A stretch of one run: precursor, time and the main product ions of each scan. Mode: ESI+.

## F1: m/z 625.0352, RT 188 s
(622.0293, 1000)
(623.0335, 309)
(540.0077, 167)
(477.9905, 78)
(558.0169, 51)
(475.9959, 39)
(393.9711, 33)
(415.9747, 32)
(541.0031, 28)
(455.9857, 27)
(413.9767, 24)
(331.9520, 23)

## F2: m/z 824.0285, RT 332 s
(207.1128, 1000)
(120.0797, 315)
(129.1014, 219)
(159.0885, 186)
(110.0720, 170)
(240.1403, 168)
(162.0912, 151)
(141.0660, 139)
(310.1750, 124)
(226.1167, 122)
(184.0700, 119)
(173.0958, 116)
(84.0810, 113)
(244.0904, 111)
(236.1135, 110)
(235.1099, 107)
(315.1261, 107)
(182.0845, 99)
(536.2741, 93)
(364.1604, 86)
(133.0617, 85)
(136.0753, 82)
(411.2280, 80)
(201.0879, 76)
(84.0473, 76)
(172.1100, 75)
(208.1069, 74)
(216.0964, 73)

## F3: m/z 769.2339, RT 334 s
(207.1139, 1000)
(120.0801, 821)
(184.0732, 678)
(159.0927, 349)
(201.0835, 203)
(235.1067, 192)
(129.1013, 184)
(130.0658, 153)
(208.1157, 143)
(226.1150, 128)
(310.1730, 111)
(110.0686, 105)
(211.1164, 98)
(187.0718, 95)
(233.1637, 86)
(258.1060, 86)
(241.1330, 84)
(711.3320, 79)
(131.0706, 77)
(521.1987, 77)
(185.0534, 75)
(144.0823, 74)
(643.2906, 74)
(137.0755, 73)
(364.1645, 73)
(132.0768, 67)
(195.1129, 67)
(227.1061, 64)

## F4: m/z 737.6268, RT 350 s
(184.0741, 1000)
(129.1016, 246)
(120.0779, 125)
(187.1069, 117)
(185.0798, 93)
(213.0851, 88)
(240.1459, 87)
(199.1067, 86)
(337.2088, 84)
(312.1544, 77)
(215.0967, 72)
(171.1082, 70)
(187.0731, 59)
(343.1889, 57)
(478.3330, 56)
(159.0917, 56)
(208.0867, 54)
(389.0499, 53)
(359.1885, 52)

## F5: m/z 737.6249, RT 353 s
(184.0731, 1000)
(129.1028, 157)
(187.1081, 155)
(213.0799, 119)
(185.0779, 118)
(242.1821, 76)
(157.0564, 65)
(197.1631, 60)
(187.1441, 57)
(215.1002, 57)
(244.1298, 56)
(313.1642, 56)
(319.1941, 52)
(229.0802, 52)
(529.2542, 52)
(159.0843, 51)
(252.1066, 49)
(347.1728, 49)

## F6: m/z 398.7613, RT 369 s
(337.2054, 1000)
(319.1978, 293)
(184.0727, 254)
(163.0154, 214)
(338.2081, 202)
(339.2198, 201)
(313.2112, 163)
(124.9978, 149)
(331.2141, 119)
(355.2083, 92)
(360.2210, 71)
(181.0251, 59)
(264.2591, 52)
(320.1953, 51)
(126.9727, 50)
(332.2325, 47)
(216.9770, 45)
(140.0679, 44)
(224.9383, 44)
(262.2530, 44)
(341.2118, 44)
(373.2382, 43)

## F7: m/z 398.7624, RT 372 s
(337.2051, 1000)
(338.2054, 160)
(184.0722, 152)
(163.0140, 151)
(339.2157, 146)
(331.2154, 113)
(319.1950, 106)
(313.1996, 85)
(216.9789, 70)
(332.2213, 69)
(124.9976, 58)
(355.2146, 58)
(86.0958, 46)
(361.2245, 43)
(357.1478, 39)
(198.9654, 38)
(183.0292, 36)
(359.2161, 36)
(340.2225, 36)
(98.9849, 34)
(263.9359, 34)
(166.8716, 32)

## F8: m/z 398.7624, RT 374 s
(337.2035, 1000)
(124.9984, 379)
(184.0729, 269)
(163.0151, 222)
(339.2213, 199)
(338.2121, 177)
(331.2127, 162)
(319.1891, 155)
(181.0234, 141)
(355.2120, 116)
(313.2016, 107)
(341.1969, 95)
(332.2155, 88)
(216.9766, 86)
(357.2318, 80)
(133.9648, 79)
(337.1576, 77)
(314.2033, 70)
(340.2335, 69)
(257.1072, 68)
(239.2310, 64)
(246.9859, 62)
(86.0988, 56)
(360.2252, 55)
(358.2237, 54)
(214.9424, 47)
(379.3149, 46)
(317.1740, 45)

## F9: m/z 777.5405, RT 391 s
(184.0720, 1000)
(146.9816, 628)
(597.4910, 423)
(502.3303, 252)
(575.5065, 242)
(478.3266, 178)
(721.4782, 162)
(722.4855, 113)
(598.4930, 86)
(185.0790, 76)
(337.2138, 76)
(86.0932, 71)
(576.5211, 65)
(504.3520, 53)
(230.1213, 51)
(207.1152, 51)
(163.0155, 49)
(263.2309, 47)
(250.2578, 46)
(321.2068, 45)
(597.4160, 45)
(666.2915, 44)
(480.3400, 43)

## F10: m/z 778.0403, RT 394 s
(597.4839, 1000)
(184.0725, 872)
(146.9810, 847)
(721.4806, 489)
(575.5005, 441)
(478.3284, 401)
(598.4937, 249)
(185.0782, 167)
(502.3340, 122)
(722.4586, 107)
(599.4995, 101)
(504.3470, 93)
(503.3318, 89)
(722.4990, 88)
(159.0907, 87)
(576.5053, 76)
(109.0949, 75)
(86.0909, 73)
(239.2395, 70)
(575.4443, 70)
(184.0126, 65)
(598.4202, 62)
(479.3361, 62)
(436.2098, 58)
(597.4031, 55)
(645.4238, 55)
(164.9985, 54)
(573.4924, 53)

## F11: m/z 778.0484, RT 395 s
(146.9809, 1000)
(184.0723, 803)
(597.4927, 593)
(721.4795, 334)
(575.5082, 234)
(478.3302, 225)
(502.3305, 194)
(722.4827, 176)
(598.4957, 150)
(576.5088, 135)
(479.3344, 86)
(465.2317, 83)
(146.9568, 74)
(599.4921, 73)
(109.0998, 66)
(524.2888, 62)
(124.9984, 59)
(577.5190, 59)
(503.3279, 57)
(263.2360, 47)
(119.0714, 44)
(419.2600, 43)
(444.2190, 43)
(504.3435, 43)
(286.1018, 41)

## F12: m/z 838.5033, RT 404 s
(184.0718, 1000)
(146.9808, 234)
(721.4809, 164)
(780.5495, 163)
(597.4767, 144)
(478.3226, 116)
(723.4839, 89)
(782.5709, 84)
(185.0765, 75)
(575.4989, 74)
(599.4955, 64)
(781.5421, 62)
(721.4236, 56)
(502.3322, 53)
(86.0961, 48)
(506.3553, 45)
(834.4897, 40)
(722.4819, 35)
(524.3081, 33)
(286.0287, 32)
(112.0754, 32)
(835.5949, 31)

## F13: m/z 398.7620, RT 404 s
(337.2041, 1000)
(163.0159, 223)
(319.1967, 202)
(339.2190, 200)
(331.2128, 196)
(338.2104, 184)
(184.0712, 113)
(124.9985, 80)
(313.2054, 72)
(216.9772, 69)
(321.2021, 64)
(146.9978, 47)
(335.1859, 47)
(86.0962, 41)
(181.0307, 39)
(355.2156, 37)
(340.2248, 36)
(258.0443, 32)
(337.1529, 31)
(360.2114, 29)
(317.1780, 29)
(349.2261, 27)
(358.2334, 26)
(357.2271, 25)
(154.9375, 24)
(133.9656, 22)
(320.1909, 22)
(198.9727, 21)

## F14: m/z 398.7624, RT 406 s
(337.2037, 1000)
(163.0154, 228)
(319.1940, 218)
(338.2068, 202)
(184.0698, 186)
(339.2174, 153)
(331.2118, 130)
(313.2021, 84)
(355.2122, 80)
(124.9986, 58)
(337.1564, 58)
(86.0974, 51)
(198.9648, 47)
(321.2046, 46)
(332.2186, 44)
(181.0273, 41)
(357.2378, 41)
(340.2257, 41)
(356.2144, 37)
(216.9765, 37)
(320.1944, 32)
(317.1770, 27)
(339.1615, 25)
(185.0797, 25)
(166.0554, 25)
(190.9662, 23)
(335.1916, 23)
(240.1033, 22)

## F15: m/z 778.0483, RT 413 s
(146.9807, 1000)
(184.0730, 941)
(597.4879, 663)
(721.4799, 521)
(575.5026, 473)
(478.3278, 411)
(722.4846, 191)
(502.3340, 189)
(598.4922, 116)
(576.5131, 113)
(577.5140, 85)
(504.3443, 80)
(239.2392, 75)
(184.0439, 74)
(478.2693, 73)
(503.3255, 64)
(479.3344, 59)
(263.2349, 58)
(185.0722, 54)
(504.2658, 53)
(443.2540, 52)
(598.4373, 48)
(721.3671, 46)
(502.2772, 45)
(104.1063, 43)
(599.5098, 39)
(719.4675, 39)
(161.1337, 36)

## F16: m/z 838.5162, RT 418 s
(184.0720, 1000)
(146.9801, 156)
(780.5521, 113)
(502.3338, 83)
(782.5599, 82)
(721.4740, 64)
(597.4874, 52)
(599.5027, 44)
(781.5739, 43)
(577.5106, 36)
(505.3450, 36)
(575.5008, 35)
(575.4617, 32)
(185.0766, 32)
(186.0749, 31)
(478.3246, 27)
(504.3348, 26)
(835.6062, 23)
(783.5721, 23)
(187.1049, 23)
(651.5275, 23)
(722.4703, 22)
(503.3509, 21)
(576.4961, 20)
(579.2587, 20)

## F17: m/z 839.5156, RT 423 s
(184.0735, 1000)
(780.5447, 199)
(146.9825, 194)
(781.5557, 147)
(782.5640, 128)
(478.3261, 118)
(597.4816, 107)
(721.4727, 98)
(502.3307, 96)
(575.5100, 94)
(599.5073, 74)
(185.0665, 54)
(577.5176, 54)
(295.9785, 45)
(724.4863, 44)
(578.5164, 44)
(722.4707, 43)
(550.3481, 38)
(721.4302, 38)
(506.3687, 37)
(783.5688, 36)
(96.0821, 34)
(780.4454, 34)
(796.5090, 34)
(797.5259, 34)
(576.5237, 33)
(465.2382, 33)
(170.1215, 32)

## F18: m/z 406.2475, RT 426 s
(184.0723, 1000)
(163.0159, 347)
(124.9998, 290)
(334.1719, 195)
(154.9986, 138)
(262.2497, 132)
(185.0776, 123)
(333.1487, 113)
(98.9801, 100)
(189.0057, 96)
(264.2678, 86)
(354.1889, 78)
(170.9905, 75)
(199.0241, 74)
(104.1057, 70)
(263.2582, 69)
(335.1514, 68)
(190.9971, 65)
(136.9966, 60)
(337.1997, 60)
(183.0304, 57)
(255.0626, 57)
(223.0318, 56)
(159.0008, 55)
(339.2177, 54)
(167.0390, 52)

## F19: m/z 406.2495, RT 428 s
(184.0729, 1000)
(163.0129, 244)
(124.9985, 222)
(335.1681, 205)
(86.0980, 192)
(262.2491, 168)
(264.2688, 154)
(334.1723, 124)
(203.0200, 113)
(229.0285, 101)
(189.0046, 99)
(169.0121, 97)
(140.9859, 93)
(214.9379, 93)
(155.0006, 85)
(184.9855, 79)
(185.0235, 76)
(337.1991, 76)
(258.0009, 73)
(166.9933, 70)
(331.2191, 70)
(199.0210, 68)
(343.1851, 68)
(174.9854, 68)
(351.1613, 67)
(207.0475, 66)
(333.1564, 62)
(345.2109, 61)

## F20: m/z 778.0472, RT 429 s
(146.9806, 1000)
(184.0730, 984)
(597.4830, 566)
(721.4762, 333)
(575.4998, 284)
(478.3287, 175)
(502.3362, 172)
(598.4812, 136)
(722.4831, 107)
(576.5128, 87)
(599.4997, 84)
(185.0780, 69)
(503.3314, 59)
(504.3439, 53)
(577.5056, 53)
(575.4448, 52)
(184.0467, 47)
(465.2335, 46)
(478.2685, 43)
(239.2367, 42)
(137.1361, 38)
(263.2438, 38)
(597.4012, 37)
(505.3504, 36)
(164.9904, 30)
(441.2358, 29)
(86.0982, 29)
(419.2562, 27)

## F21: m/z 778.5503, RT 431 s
(184.0728, 1000)
(146.9805, 646)
(597.4844, 416)
(721.4756, 197)
(575.5012, 167)
(478.3253, 116)
(598.4830, 115)
(502.3281, 83)
(722.4764, 71)
(576.5023, 69)
(599.5001, 66)
(479.3329, 61)
(86.0939, 52)
(723.4926, 51)
(504.3435, 47)
(185.0760, 43)
(577.5153, 42)
(465.2380, 33)
(503.3287, 31)
(441.2332, 27)
(597.3996, 25)
(124.9979, 23)
(95.0844, 23)
(578.5166, 22)
(263.2331, 21)
(104.1051, 20)
(123.1146, 20)
(164.9932, 20)

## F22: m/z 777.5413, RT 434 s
(184.0730, 1000)
(597.4833, 422)
(146.9806, 345)
(721.4749, 253)
(575.4981, 138)
(478.3283, 126)
(502.3289, 118)
(504.3444, 54)
(722.4731, 51)
(598.4866, 47)
(185.0753, 45)
(164.9918, 42)
(577.5170, 41)
(124.9986, 39)
(576.5032, 39)
(465.2436, 32)
(503.3244, 30)
(86.0964, 27)
(98.9863, 27)
(479.3394, 27)
(441.2337, 25)
(239.2295, 22)
(599.4610, 21)

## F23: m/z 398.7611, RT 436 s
(337.2029, 1000)
(319.1939, 295)
(184.0740, 290)
(339.2212, 267)
(163.0139, 260)
(338.2043, 204)
(331.2154, 190)
(124.9996, 164)
(313.2016, 147)
(86.0963, 127)
(355.2147, 120)
(181.0243, 85)
(216.9787, 84)
(340.2253, 76)
(136.9985, 72)
(295.1902, 70)
(224.1022, 65)
(180.9574, 59)
(358.2232, 54)
(321.2054, 52)
(337.1372, 44)
(164.0155, 39)
(245.1054, 38)
(314.2073, 35)
(185.0717, 34)
(307.2612, 32)
(335.1921, 32)
(341.1927, 31)

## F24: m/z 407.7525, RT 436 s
(184.0723, 1000)
(124.9994, 195)
(225.0323, 152)
(163.0110, 136)
(174.9899, 128)
(335.1722, 118)
(189.0009, 115)
(199.0034, 112)
(334.1646, 112)
(165.0247, 102)
(185.0764, 101)
(183.0316, 95)
(140.9822, 86)
(142.9768, 83)
(167.0380, 81)
(335.1387, 81)
(337.1893, 71)
(184.9897, 66)
(262.2434, 66)
(190.9929, 65)
(136.9879, 64)
(167.0120, 64)
(331.2057, 64)
(293.1191, 60)
(151.0044, 59)
(181.0250, 56)
(130.9749, 55)
(216.9892, 54)

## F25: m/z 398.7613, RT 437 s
(337.2025, 1000)
(339.2176, 344)
(338.2078, 313)
(184.0732, 285)
(163.0144, 247)
(319.1923, 233)
(124.9980, 164)
(313.2047, 153)
(331.2142, 121)
(86.0968, 89)
(355.2104, 83)
(340.2161, 76)
(320.1934, 74)
(357.2258, 73)
(321.2091, 57)
(216.9773, 56)
(332.2098, 55)
(319.1493, 53)
(358.2274, 38)
(148.9581, 33)
(162.9471, 32)
(185.0790, 32)
(258.0304, 31)
(180.9915, 30)
(243.9412, 29)
(137.0020, 29)
(239.2479, 28)
(341.2089, 27)

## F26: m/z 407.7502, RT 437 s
(184.0733, 1000)
(163.0149, 265)
(124.9973, 216)
(262.2511, 124)
(189.0048, 122)
(185.0096, 114)
(335.1654, 111)
(264.2737, 108)
(334.1695, 102)
(185.0809, 84)
(331.2134, 78)
(354.1904, 76)
(181.0210, 72)
(203.0190, 70)
(95.0842, 69)
(174.9897, 67)
(144.9950, 66)
(172.9911, 60)
(140.9762, 58)
(215.0169, 54)
(334.1278, 53)
(176.9801, 51)
(337.1884, 51)
(231.0287, 48)
(155.0135, 47)
(279.0810, 47)
(213.0256, 46)
(258.0058, 46)

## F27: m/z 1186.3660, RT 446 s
(184.0722, 1000)
(782.5632, 195)
(780.5457, 179)
(502.3370, 141)
(781.5452, 137)
(198.0905, 108)
(597.4832, 105)
(806.5571, 103)
(185.0792, 96)
(832.5916, 95)
(146.9802, 89)
(86.0985, 80)
(783.5670, 79)
(808.5952, 79)
(782.5047, 76)
(833.5739, 76)
(721.4836, 69)
(828.5386, 67)
(809.5889, 65)
(759.5685, 61)
(577.5095, 52)
(503.3334, 51)
(749.4952, 51)
(575.4888, 50)
(478.3300, 49)
(760.5808, 49)
(624.4728, 48)
(747.4904, 48)

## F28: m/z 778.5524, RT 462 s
(184.0721, 1000)
(146.9810, 347)
(597.4826, 237)
(721.4775, 120)
(575.5041, 111)
(598.4834, 72)
(599.4962, 63)
(723.4905, 52)
(722.4868, 45)
(478.3240, 38)
(185.0733, 36)
(576.5022, 35)
(577.5157, 33)
(502.3279, 32)
(86.0937, 25)

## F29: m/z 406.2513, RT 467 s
(184.0734, 1000)
(163.0155, 457)
(262.2523, 396)
(189.0034, 291)
(124.9984, 260)
(203.0236, 210)
(334.1717, 176)
(335.1682, 173)
(352.1748, 125)
(86.0959, 120)
(174.9886, 100)
(355.1925, 96)
(98.9826, 92)
(169.0060, 88)
(205.0155, 87)
(264.2673, 83)
(153.0174, 81)
(155.0039, 80)
(143.0008, 75)
(185.0072, 74)
(183.0260, 72)
(202.9960, 71)
(241.0395, 71)
(145.0116, 71)
(333.1488, 69)
(181.0211, 69)
(231.9538, 64)
(185.0715, 64)

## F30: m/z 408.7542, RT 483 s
(184.0719, 1000)
(163.0146, 429)
(124.9995, 274)
(189.0039, 195)
(86.0963, 148)
(181.0260, 146)
(174.9916, 142)
(264.2650, 109)
(185.0743, 101)
(262.2534, 99)
(181.0531, 96)
(265.2661, 81)
(203.0211, 79)
(199.0207, 72)
(149.0084, 71)
(191.0066, 66)
(334.1633, 66)
(337.1581, 66)
(176.9831, 65)
(128.9835, 61)
(240.0834, 61)
(169.0239, 59)
(185.0144, 59)
(142.9991, 57)
(184.9861, 57)
(283.2590, 56)
(319.1960, 56)
(171.0243, 54)

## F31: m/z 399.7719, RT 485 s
(184.0724, 1000)
(124.9959, 276)
(337.2018, 212)
(339.2182, 144)
(115.9637, 129)
(258.0028, 117)
(86.0966, 98)
(264.2572, 91)
(319.1886, 74)
(163.0096, 70)
(185.0816, 69)
(216.9818, 63)
(265.2612, 61)
(167.0145, 58)
(313.2036, 55)
(133.9780, 55)
(273.0144, 53)
(331.2125, 53)
(224.1132, 52)
(254.0652, 49)
(214.0489, 47)
(154.0206, 47)
(226.0748, 45)
(140.9849, 44)

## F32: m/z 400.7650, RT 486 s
(184.0721, 1000)
(339.2187, 330)
(125.0002, 200)
(337.2012, 156)
(258.0081, 127)
(256.0042, 117)
(264.2657, 109)
(208.0284, 95)
(357.2346, 81)
(319.1926, 81)
(321.2118, 74)
(163.0137, 70)
(216.9743, 60)
(86.0971, 59)
(120.9711, 59)
(157.0155, 57)
(224.0424, 56)
(274.0630, 56)
(331.2150, 54)
(185.0755, 54)
(165.0434, 53)
(276.0090, 51)
(177.9753, 50)
(115.9653, 49)
(198.0117, 49)
(177.0184, 48)
(274.0313, 47)
(340.2258, 47)

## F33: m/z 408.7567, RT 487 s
(184.0713, 1000)
(264.2644, 267)
(163.0131, 221)
(190.9980, 193)
(174.9863, 187)
(189.0049, 152)
(185.0131, 147)
(203.0225, 140)
(225.0385, 138)
(262.2519, 130)
(187.0057, 126)
(154.9962, 126)
(142.9978, 110)
(98.9813, 105)
(239.0547, 99)
(125.0034, 95)
(176.9859, 94)
(334.1709, 93)
(335.1647, 89)
(263.2556, 87)
(86.0959, 84)
(166.0680, 84)
(205.0418, 84)
(185.0759, 84)
(213.0072, 82)
(265.2721, 82)
(199.0297, 78)
(181.0244, 73)

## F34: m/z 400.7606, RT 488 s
(184.0717, 1000)
(125.0019, 127)
(163.0134, 126)
(264.2646, 98)
(337.2057, 96)
(339.2109, 86)
(331.2197, 82)
(224.0635, 72)
(265.2724, 69)
(169.0312, 65)
(148.9635, 58)
(313.2047, 58)
(185.0782, 57)
(198.0430, 56)
(226.0324, 54)
(258.0056, 49)
(171.0308, 47)
(357.2256, 46)
(338.2084, 45)
(319.1857, 44)
(209.0632, 43)
(185.9625, 43)
(272.9863, 42)
(222.0388, 42)
(213.9424, 41)
(126.0071, 40)
(262.2501, 37)
(197.0581, 36)

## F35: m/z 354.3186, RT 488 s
(184.0717, 1000)
(264.2668, 473)
(124.9983, 218)
(265.2709, 116)
(185.0763, 60)
(256.2672, 38)
(266.2715, 25)
(236.2382, 23)

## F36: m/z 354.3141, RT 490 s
(184.0720, 1000)
(264.2675, 535)
(124.9989, 193)
(265.2708, 98)
(185.0725, 68)
(96.0798, 28)
(256.2629, 26)
(98.9829, 25)
(186.0778, 24)
(266.2778, 23)

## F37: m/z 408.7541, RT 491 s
(184.0727, 1000)
(163.0135, 295)
(264.2703, 213)
(140.9855, 180)
(185.0097, 161)
(125.0000, 153)
(86.0976, 127)
(167.0370, 100)
(167.0077, 95)
(191.0002, 94)
(174.9862, 92)
(262.2531, 92)
(272.9878, 85)
(181.0264, 80)
(265.2660, 79)
(203.0198, 77)
(355.1974, 77)
(161.0051, 75)
(146.9941, 69)
(169.0117, 69)
(189.0049, 68)
(225.0443, 66)
(142.9933, 65)
(142.9765, 65)
(154.9988, 60)
(98.9831, 57)
(334.1658, 56)
(229.0413, 53)

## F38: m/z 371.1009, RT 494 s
(285.0090, 1000)
(299.0609, 524)
(268.9775, 351)
(266.9981, 341)
(286.0092, 297)
(303.0180, 235)
(283.0343, 215)
(225.0390, 174)
(281.0529, 167)
(287.0054, 140)
(284.0301, 112)
(167.0530, 106)
(301.0620, 105)
(216.9785, 102)
(250.9688, 93)
(270.9722, 93)
(300.0690, 85)
(184.0709, 83)
(269.9792, 83)
(267.9945, 80)
(169.0326, 79)
(304.0183, 63)
(264.2617, 55)
(149.0443, 53)
(133.0684, 50)
(300.0305, 49)

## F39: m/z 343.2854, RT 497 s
(184.0716, 1000)
(264.2706, 530)
(125.0006, 176)
(265.2705, 169)
(96.0812, 87)
(185.0788, 77)
(93.0684, 49)
(107.0856, 44)
(86.0951, 39)
(236.2415, 39)
(264.2288, 34)
(82.0680, 34)
(102.0930, 30)
(156.1754, 30)

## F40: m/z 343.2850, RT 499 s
(184.0725, 1000)
(264.2641, 623)
(124.9998, 139)
(265.2692, 139)
(185.0732, 91)
(95.0867, 60)
(96.0782, 57)
(284.2932, 33)

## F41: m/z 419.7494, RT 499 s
(184.0714, 1000)
(163.0124, 390)
(124.9999, 296)
(189.0044, 234)
(203.0177, 180)
(185.0085, 174)
(169.0120, 160)
(177.0217, 149)
(168.9945, 143)
(131.0004, 142)
(223.0279, 137)
(165.0005, 135)
(179.0373, 129)
(181.0243, 114)
(213.0097, 112)
(174.9955, 104)
(140.9821, 104)
(229.0356, 101)
(167.0047, 96)
(191.0386, 90)
(168.0008, 86)
(193.0194, 84)
(360.1919, 84)
(179.0010, 83)
(86.0958, 83)
(144.9934, 81)
(239.0526, 78)
(358.1638, 78)

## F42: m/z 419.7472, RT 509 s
(184.0725, 1000)
(163.0136, 817)
(124.9976, 546)
(140.9823, 503)
(189.0053, 360)
(191.0039, 317)
(181.0229, 315)
(223.0263, 307)
(167.0004, 284)
(229.0374, 235)
(86.0977, 229)
(169.0163, 220)
(358.1648, 205)
(211.0242, 198)
(185.0104, 184)
(199.0253, 182)
(164.9901, 167)
(182.9951, 161)
(201.0045, 161)
(168.9802, 156)
(153.9906, 155)
(177.0241, 154)
(168.9961, 151)
(171.0294, 150)
(207.0287, 145)
(174.9908, 142)
(143.0018, 141)
(258.0116, 139)

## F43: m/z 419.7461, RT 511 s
(184.0709, 1000)
(163.0145, 643)
(125.0003, 505)
(189.0054, 276)
(140.9836, 221)
(181.0238, 205)
(169.0151, 203)
(191.0327, 180)
(179.0113, 174)
(185.0109, 169)
(225.0397, 150)
(229.0326, 141)
(190.9993, 141)
(166.9985, 139)
(168.9958, 129)
(174.9888, 118)
(98.9843, 106)
(170.9976, 101)
(130.9977, 100)
(265.0671, 99)
(223.0257, 98)
(219.0185, 95)
(186.9987, 95)
(184.9839, 93)
(155.0020, 92)
(283.2597, 92)
(273.9977, 86)
(86.0900, 84)

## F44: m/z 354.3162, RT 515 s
(184.0719, 1000)
(264.2683, 301)
(125.0004, 203)
(185.0784, 111)
(236.2364, 97)
(256.2619, 60)
(265.2711, 39)
(117.0722, 35)
(100.0776, 35)
(108.0820, 34)
(104.1046, 33)
(83.0766, 32)

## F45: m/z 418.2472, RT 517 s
(184.0724, 1000)
(163.0156, 711)
(140.9836, 378)
(166.9996, 330)
(86.0967, 224)
(223.0251, 186)
(215.0124, 183)
(205.0524, 177)
(203.0213, 177)
(209.0117, 160)
(229.0376, 156)
(168.9989, 155)
(125.0005, 152)
(358.1688, 150)
(189.0066, 150)
(142.9802, 147)
(181.0153, 147)
(177.0229, 142)
(185.0710, 141)
(185.0127, 128)
(98.9842, 126)
(169.0146, 125)
(171.0347, 125)
(155.9872, 124)
(205.0155, 119)
(154.9968, 115)
(171.0045, 114)
(153.9881, 102)

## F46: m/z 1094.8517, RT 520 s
(496.3580, 1000)
(497.3604, 302)
(1094.8568, 130)
(498.3509, 105)
(184.0698, 89)
(599.5053, 29)
(526.3221, 20)

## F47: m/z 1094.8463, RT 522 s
(496.3560, 1000)
(497.3571, 317)
(1094.8502, 180)
(498.3536, 79)
(184.0711, 46)
(437.2877, 35)
(496.1992, 23)

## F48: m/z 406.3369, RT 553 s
(184.0724, 1000)
(264.2656, 173)
(262.2516, 157)
(124.9987, 63)
(263.2574, 57)
(185.0738, 31)
(265.2771, 29)
(186.0679, 27)
(143.0105, 23)
(174.9915, 23)
(163.0146, 22)

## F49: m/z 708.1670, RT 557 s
(184.0725, 1000)
(708.1697, 419)
(185.0742, 148)
(357.0620, 64)
(356.0700, 55)
(362.0279, 52)
(361.0199, 51)
(301.0540, 47)
(225.0560, 46)
(223.0632, 45)
(358.0625, 43)
(300.0650, 40)
(186.0761, 37)
(225.0397, 37)
(287.0024, 36)
(224.0614, 35)
(360.0283, 35)
(286.0103, 31)
(430.0947, 28)
(355.0836, 28)
(302.0612, 25)
(359.0245, 24)
(359.0701, 22)
(299.0587, 22)
(227.0378, 21)
(374.1000, 21)

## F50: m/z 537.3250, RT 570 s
(309.1029, 1000)
(365.1642, 835)
(282.2766, 817)
(253.0421, 684)
(366.1680, 210)
(283.2775, 168)
(310.1062, 144)
(499.2655, 117)
(254.0472, 106)
(299.3018, 99)
(421.2389, 94)
(281.2915, 71)
(419.2416, 56)
(283.2319, 55)
(189.1648, 51)
(271.0513, 51)
(365.1086, 50)
(307.1801, 49)
(311.2921, 48)
(256.2665, 47)
(283.0276, 47)
(123.1170, 41)

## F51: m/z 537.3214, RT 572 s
(282.2765, 1000)
(309.1047, 251)
(365.1649, 217)
(253.0418, 214)
(283.2716, 190)
(299.2997, 181)
(281.3010, 160)
(147.1155, 89)
(256.2609, 83)
(88.0753, 83)
(363.1779, 76)
(535.3138, 76)
(310.1028, 61)
(499.2777, 56)
(300.3054, 54)

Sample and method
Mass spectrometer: maXis
Run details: run type: blank
Title: S aureus infection biomarkers
